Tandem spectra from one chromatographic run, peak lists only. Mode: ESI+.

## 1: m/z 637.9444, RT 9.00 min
87.046 100
117.094 19
158.967 13
175.135 14
203.134 25
226.958 40
261.176 15
390.856 11
417.254 15
617.417 20

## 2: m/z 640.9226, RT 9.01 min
87.046 30
175.137 3
177.118 3
200.126 5
203.134 10
417.251 5
475.300 4
617.422 7
617.927 6
640.924 100

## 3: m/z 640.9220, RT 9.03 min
87.046 25
88.051 3
203.132 6
341.202 3
390.864 3
417.251 4
591.373 3
617.424 11
617.929 6
640.926 100

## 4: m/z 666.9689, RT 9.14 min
87.046 100
117.092 22
145.088 12
203.133 29
261.176 18
417.262 12
599.444 72
600.449 25
621.424 12
646.436 13

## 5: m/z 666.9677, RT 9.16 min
87.046 100
117.094 12
145.090 9
175.137 13
203.134 10
417.252 8
599.441 35
600.452 13
646.437 11
646.940 9

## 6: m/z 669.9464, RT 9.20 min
87.046 34
145.091 6
203.131 10
417.249 6
599.435 14
600.447 10
646.434 6
646.944 8
649.443 5
669.945 100

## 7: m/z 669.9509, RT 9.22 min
87.046 31
261.176 4
417.251 7
591.380 4
599.435 12
600.450 7
621.425 5
646.443 15
646.942 7
669.947 100

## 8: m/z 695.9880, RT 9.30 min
87.046 100
117.094 10
158.968 10
175.137 16
203.132 21
226.960 13
233.177 11
417.256 18
675.457 11
675.963 11

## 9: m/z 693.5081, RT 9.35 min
87.046 100
117.093 13
175.135 9
200.128 7
203.134 23
233.182 9
261.177 12
417.249 7
675.464 6
691.477 16

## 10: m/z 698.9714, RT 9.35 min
87.046 30
88.049 3
90.976 2
203.131 7
261.169 2
417.255 5
649.434 3
675.463 8
675.969 5
698.968 100

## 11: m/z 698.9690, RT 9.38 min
81.033 5
87.046 27
200.128 4
203.132 11
226.957 8
399.250 4
417.252 5
475.299 5
675.463 8
698.969 100

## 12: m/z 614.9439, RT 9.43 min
87.046 43
157.126 75
184.895 28
216.928 28
362.832 22
594.915 33
611.405 100
611.903 64
612.406 47

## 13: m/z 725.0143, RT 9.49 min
87.046 100
88.050 9
117.095 15
145.090 10
200.126 11
203.132 27
261.178 12
319.223 8
533.337 8
704.994 10

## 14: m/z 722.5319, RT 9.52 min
87.046 100
88.049 12
117.093 20
145.090 8
175.138 11
203.134 26
233.180 8
261.179 9
533.342 8
539.536 7

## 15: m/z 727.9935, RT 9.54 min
87.046 42
203.133 7
341.203 4
704.489 6
724.829 10
725.170 7
725.507 6
725.845 6
726.180 5
727.991 100

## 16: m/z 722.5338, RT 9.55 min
87.046 100
117.093 14
145.089 11
175.138 16
200.127 11
203.132 34
233.181 15
261.178 15
319.221 10
707.474 9

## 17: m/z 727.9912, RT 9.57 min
87.047 35
145.089 5
203.133 7
417.256 5
704.484 7
724.836 10
725.164 10
725.510 9
725.836 5
727.991 100

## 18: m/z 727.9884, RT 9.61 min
87.046 24
145.088 6
203.133 14
341.200 7
724.831 21
725.170 12
725.508 17
725.832 10
726.182 11
727.992 100

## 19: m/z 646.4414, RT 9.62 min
99.083 6
157.128 22
215.168 8
238.914 5
623.442 8
623.930 6
646.444 100

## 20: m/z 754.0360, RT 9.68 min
87.047 100
117.092 11
145.093 8
175.137 15
200.127 16
203.133 17
233.181 8
261.173 8
475.292 6
733.528 7

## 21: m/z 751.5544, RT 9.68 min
81.034 10
87.047 100
175.138 9
200.124 11
203.132 29
341.201 8
417.262 11
725.505 9
748.514 19
749.499 8

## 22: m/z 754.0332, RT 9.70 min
87.046 100
117.094 10
145.091 14
175.138 9
200.127 14
203.134 30
233.184 6
261.176 8
475.298 8
733.516 9

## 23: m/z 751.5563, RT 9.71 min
87.046 100
117.094 17
145.090 9
175.136 16
203.133 24
233.185 7
261.179 9
417.260 7
707.469 7
748.507 9

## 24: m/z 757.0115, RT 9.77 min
87.046 37
200.128 4
203.133 12
341.207 4
417.258 4
475.300 4
649.435 4
707.464 3
734.005 5
757.013 100

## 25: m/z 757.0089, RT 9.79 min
87.046 31
203.133 10
261.174 8
417.250 4
475.289 4
591.389 3
707.470 4
733.505 4
754.608 4
757.012 100

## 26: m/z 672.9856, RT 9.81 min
81.031 26
99.082 22
157.126 100
357.288 28
652.464 18
669.446 79
669.943 100
670.451 38

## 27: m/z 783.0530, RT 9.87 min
87.046 100
117.095 19
145.091 12
175.139 12
200.125 11
203.133 33
233.179 12
261.179 10
443.323 11
783.045 8

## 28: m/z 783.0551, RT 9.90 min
87.046 100
99.085 8
117.095 13
145.089 12
175.137 8
200.126 12
203.133 22
229.150 8
233.182 11
261.175 9

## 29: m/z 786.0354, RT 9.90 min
87.047 28
200.125 5
203.134 7
261.173 5
417.257 4
762.534 6
783.061 4
783.555 5
783.881 6
786.035 100

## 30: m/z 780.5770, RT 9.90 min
87.046 100
117.093 20
145.089 11
175.139 15
200.127 14
203.135 28
233.178 11
261.176 16
475.303 12
762.533 8

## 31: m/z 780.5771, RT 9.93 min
87.046 100
99.083 7
117.093 17
157.126 9
175.135 12
200.126 15
203.133 26
233.177 7
261.173 12
417.258 11

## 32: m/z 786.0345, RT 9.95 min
81.033 3
87.047 29
145.091 3
200.124 4
203.134 12
261.176 4
475.296 4
649.426 3
783.550 5
786.035 100

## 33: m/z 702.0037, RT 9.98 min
99.081 15
157.126 58
158.967 31
226.956 70
233.177 17
264.275 28
362.931 19
698.463 77
698.965 100
699.472 65

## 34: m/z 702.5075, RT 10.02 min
99.083 28
117.094 19
157.126 100
158.965 34
226.957 95
429.346 48
698.904 18
698.962 85
699.472 52
699.968 24

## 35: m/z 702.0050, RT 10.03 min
87.047 28
99.082 48
157.126 68
158.969 30
226.959 90
429.343 78
698.464 77
698.973 100
699.464 51
699.984 24

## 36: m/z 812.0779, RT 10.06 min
87.047 100
117.094 22
145.091 20
175.139 9
200.123 16
203.133 36
233.181 10
261.177 20
533.342 9
812.081 9

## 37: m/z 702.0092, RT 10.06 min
99.083 23
157.126 65
158.969 28
226.958 91
429.341 48
430.346 17
675.466 14
698.470 83
698.973 100
699.473 34

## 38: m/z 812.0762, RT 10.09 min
87.046 100
88.049 9
117.094 15
145.089 12
175.138 16
200.126 13
203.132 31
229.147 10
261.176 15
319.220 11

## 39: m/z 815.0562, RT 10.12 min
87.046 31
200.126 6
203.134 15
229.151 5
261.177 6
319.222 3
475.299 3
812.075 3
813.086 3
815.055 100

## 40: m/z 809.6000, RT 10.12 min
87.047 100
117.093 24
145.088 9
157.128 8
200.126 15
203.133 40
233.178 7
261.177 25
417.252 9
791.546 8

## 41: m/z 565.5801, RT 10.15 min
158.968 17
226.954 22
282.286 100
283.287 24
299.312 28
309.334 21
310.318 94
311.320 23
327.343 26
562.337 11

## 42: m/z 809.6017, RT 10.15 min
87.046 100
117.094 15
175.137 13
200.126 12
203.132 36
229.146 10
233.178 12
261.179 13
319.219 11
417.255 16

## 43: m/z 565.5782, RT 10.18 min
158.967 24
226.957 37
281.304 19
282.286 92
283.290 23
299.311 24
309.336 14
310.317 100
311.321 21
327.345 30

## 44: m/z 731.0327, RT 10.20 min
87.046 21
99.082 22
115.078 18
157.128 53
226.958 22
711.003 14
727.489 71
727.994 100
728.493 47
728.998 20

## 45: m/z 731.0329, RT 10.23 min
99.083 18
117.094 16
157.127 65
215.172 15
226.957 20
233.180 13
727.490 74
727.993 100
728.496 35
728.990 27

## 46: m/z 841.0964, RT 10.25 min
87.046 100
117.094 28
175.138 9
200.128 12
203.131 34
226.955 9
261.175 15
319.218 8
838.621 8
841.102 11

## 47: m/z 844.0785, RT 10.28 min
87.046 31
117.093 3
145.090 4
200.126 6
203.132 9
229.148 4
261.178 4
841.598 5
842.104 3
844.078 100

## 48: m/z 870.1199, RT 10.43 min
87.046 100
117.093 34
145.089 13
175.138 21
200.125 10
203.133 46
226.959 18
229.148 17
261.176 21
870.121 23

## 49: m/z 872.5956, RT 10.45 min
87.046 31
145.088 4
200.126 7
203.132 11
226.956 4
261.174 3
417.258 4
870.117 6
870.618 6
872.595 100

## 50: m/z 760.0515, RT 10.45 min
115.078 11
157.126 52
175.137 13
215.171 16
216.929 32
226.958 26
756.509 62
757.011 100
757.511 34
758.029 14

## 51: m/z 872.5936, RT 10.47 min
87.046 31
117.093 4
145.089 4
200.125 5
203.132 13
226.957 7
261.173 4
870.114 5
870.616 6
872.595 100

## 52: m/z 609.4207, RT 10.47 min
87.047 13
115.078 7
175.132 6
200.958 8
351.232 7
447.309 7
471.353 10
505.344 9
609.424 100

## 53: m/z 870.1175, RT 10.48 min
87.046 100
117.094 13
145.090 14
175.139 16
200.124 25
203.134 36
226.953 17
229.152 14
261.174 19
870.115 26

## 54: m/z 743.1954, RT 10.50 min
87.046 100
117.095 25
175.139 19
200.127 26
203.134 31
233.180 19
389.263 18
438.302 20
621.430 18
737.508 21

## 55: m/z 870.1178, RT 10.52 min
87.046 100
117.094 27
145.088 16
175.138 16
200.127 14
203.132 49
226.956 23
261.173 18
319.221 17
870.122 20

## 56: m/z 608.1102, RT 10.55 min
87.046 98
90.979 48
158.967 45
200.957 42
389.258 43
390.262 40
438.298 51
447.304 41
505.348 100
605.422 59

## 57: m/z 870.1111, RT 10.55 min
87.046 100
117.095 23
145.089 12
157.128 12
158.967 11
203.133 30
226.956 16
229.151 13
261.175 20
870.103 12

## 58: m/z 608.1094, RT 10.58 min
87.046 32
200.956 56
216.928 56
331.221 34
389.264 47
447.307 45
505.347 100
563.384 40
588.398 34
605.419 72

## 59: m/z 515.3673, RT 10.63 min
90.979 12
107.969 5
158.966 17
226.959 9
515.368 100

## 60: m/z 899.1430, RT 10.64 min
87.046 100
117.094 29
175.139 19
200.126 18
203.133 36
233.180 16
261.175 17
319.218 16
621.439 13
899.131 17

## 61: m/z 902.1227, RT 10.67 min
87.046 19
145.089 5
200.127 4
203.131 9
226.957 5
261.174 6
899.140 5
899.637 6
900.134 5
902.122 100

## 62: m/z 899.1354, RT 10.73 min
87.045 100
175.137 20
200.125 33
203.132 52
226.957 22
261.175 25
341.202 21
352.908 11
420.893 15
591.383 16

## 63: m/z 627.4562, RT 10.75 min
158.967 48
216.927 91
218.923 33
226.957 100
389.266 31
447.299 60
467.315 35
563.388 52
625.314 39
625.411 36

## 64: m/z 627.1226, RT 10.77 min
117.093 47
158.968 60
216.928 100
226.958 89
389.257 81
438.294 40
447.299 92
505.336 42
563.388 64
621.433 45

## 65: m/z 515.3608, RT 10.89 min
90.979 10
158.969 12
175.038 8
184.893 6
226.957 13
515.365 100

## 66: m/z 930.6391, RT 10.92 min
87.046 26
145.088 4
200.126 6
203.132 9
226.958 7
261.172 6
309.284 7
928.149 5
928.659 10
930.639 100

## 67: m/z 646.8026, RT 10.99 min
157.124 58
158.969 69
175.139 48
216.925 62
226.957 61
389.257 64
447.299 100
505.343 55
563.386 81
621.433 55

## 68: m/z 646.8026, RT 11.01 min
117.094 38
226.955 49
389.261 49
438.300 43
447.301 100
467.314 49
496.335 46
505.346 50
563.389 40
621.433 46

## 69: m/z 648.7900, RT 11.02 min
117.093 8
226.957 12
380.251 9
389.259 10
409.275 17
438.294 11
447.301 16
467.317 12
646.438 12
648.789 100

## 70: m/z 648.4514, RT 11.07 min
117.092 5
389.258 6
409.277 6
438.297 5
447.299 10
505.339 7
563.385 7
621.433 6
646.436 8
648.452 100

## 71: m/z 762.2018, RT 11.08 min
87.046 63
117.092 24
157.126 19
158.969 30
175.136 20
200.123 21
203.131 44
216.928 34
226.956 100
229.149 18

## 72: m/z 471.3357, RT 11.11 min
135.003 6
471.338 100

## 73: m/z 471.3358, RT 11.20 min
90.978 5
200.956 8
471.338 100

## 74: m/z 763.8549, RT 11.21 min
87.046 30
99.083 9
158.967 13
200.124 18
203.131 17
216.926 15
226.954 37
417.255 16
496.333 10
763.855 100

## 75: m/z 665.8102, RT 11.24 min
87.046 21
117.092 16
158.967 38
175.139 12
226.956 100
389.254 15
438.299 18
467.317 11
563.384 11
663.470 10

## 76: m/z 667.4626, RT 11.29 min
87.045 10
117.093 5
158.968 10
175.138 5
226.956 15
389.253 5
447.294 6
505.343 7
563.386 6
667.464 100

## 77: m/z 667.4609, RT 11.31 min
87.045 9
117.091 6
158.967 11
226.955 14
389.256 6
438.800 6
447.297 7
505.345 5
563.380 6
667.463 100

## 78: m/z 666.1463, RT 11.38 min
87.046 55
117.093 39
158.967 49
226.956 100
380.247 38
389.256 48
447.296 33
505.339 41
563.379 34
621.429 50

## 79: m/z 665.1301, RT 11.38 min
87.045 67
117.094 67
158.966 58
226.956 100
380.250 68
389.256 79
409.274 66
447.300 80
505.342 69
621.428 72

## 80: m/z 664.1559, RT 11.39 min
87.046 63
117.093 64
158.967 53
226.955 100
389.258 71
409.271 56
447.299 80
467.318 59
496.337 57
621.433 61

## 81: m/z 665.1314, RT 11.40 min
87.045 84
117.093 58
158.967 60
226.956 100
389.258 62
409.274 68
447.299 79
496.338 68
563.383 64
621.424 67

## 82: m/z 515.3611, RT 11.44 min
90.977 10
107.969 5
158.968 12
176.068 4
226.955 8
515.360 100

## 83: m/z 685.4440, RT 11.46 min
90.976 3
158.965 2
177.115 2
226.956 4
609.412 2
665.464 2
667.454 4
667.794 4
668.136 2
685.443 100

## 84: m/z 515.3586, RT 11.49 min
90.978 7
107.968 5
158.967 19
469.315 8
513.423 6
515.360 100

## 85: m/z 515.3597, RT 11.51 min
90.977 11
158.967 12
175.036 4
176.071 5
226.959 7
243.946 7
515.362 100

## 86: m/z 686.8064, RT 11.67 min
87.045 15
389.254 4
438.293 9
447.301 5
467.313 5
505.338 5
563.381 5
621.421 6
679.460 5
686.805 100

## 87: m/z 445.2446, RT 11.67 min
90.977 15
107.970 7
158.966 22
175.038 6
176.070 6
399.240 23
443.299 13
443.340 24
445.244 100

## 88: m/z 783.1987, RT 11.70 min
87.045 31
117.092 5
158.967 10
200.123 9
203.129 15
226.953 18
341.202 5
417.249 5
764.516 5
783.198 100

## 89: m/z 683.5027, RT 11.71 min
87.046 48
226.952 44
380.251 64
389.254 49
409.272 100
447.302 57
505.339 65
563.385 45
621.427 48
679.466 53

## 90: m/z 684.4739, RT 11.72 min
87.046 73
389.248 65
409.272 94
438.297 89
447.296 100
467.313 82
496.341 91
505.339 67
563.383 81
621.420 79

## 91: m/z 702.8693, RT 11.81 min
87.045 15
90.978 9
158.966 20
200.125 8
203.130 8
226.954 100
294.945 6
362.933 12
430.917 6
699.465 16

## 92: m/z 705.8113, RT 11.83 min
87.044 27
90.977 7
158.966 18
226.955 71
362.929 11
430.917 6
686.810 10
687.146 13
687.477 9
705.810 100

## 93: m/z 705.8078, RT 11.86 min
87.045 17
90.979 7
158.967 20
200.126 6
203.130 7
226.955 66
362.930 10
686.809 10
687.476 7
705.810 100

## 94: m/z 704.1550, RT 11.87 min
87.044 19
90.979 10
158.967 24
175.135 5
200.124 6
226.953 100
294.939 9
362.928 9
430.922 5
686.804 6

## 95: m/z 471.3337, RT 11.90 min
471.333 100

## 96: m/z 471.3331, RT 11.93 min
469.311 4
471.332 100

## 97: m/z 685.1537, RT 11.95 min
158.963 69
226.951 100
351.233 37
447.296 39
467.312 48
496.847 46
505.338 48
621.414 60
679.465 57
683.450 46

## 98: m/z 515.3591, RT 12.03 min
90.978 8
107.968 8
158.964 17
175.034 5
175.953 5
226.951 10
469.324 5
470.335 4
515.359 100

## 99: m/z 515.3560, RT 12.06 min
90.977 16
158.963 12
175.032 7
175.961 5
176.066 8
226.955 15
243.949 6
469.318 6
513.379 6
515.358 100

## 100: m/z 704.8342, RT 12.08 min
87.045 7
158.965 24
175.133 7
226.953 100
362.930 10
389.251 7
438.290 8
447.291 7
621.421 7
679.462 7

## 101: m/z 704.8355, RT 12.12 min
87.045 11
90.978 9
117.092 9
158.965 16
226.953 100
438.291 12
467.312 10
563.380 14
621.421 9
679.464 11

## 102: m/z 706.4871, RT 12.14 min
158.965 12
226.953 27
331.213 5
380.245 6
409.273 8
447.294 6
467.312 7
505.340 5
679.464 6
706.488 100

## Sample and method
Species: Mus musculus
MS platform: maXis
Study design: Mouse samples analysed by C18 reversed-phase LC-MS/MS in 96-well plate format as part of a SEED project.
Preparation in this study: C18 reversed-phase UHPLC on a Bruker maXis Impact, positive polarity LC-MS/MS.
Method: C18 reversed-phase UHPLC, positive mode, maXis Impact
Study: SEED - select analysis files
Repository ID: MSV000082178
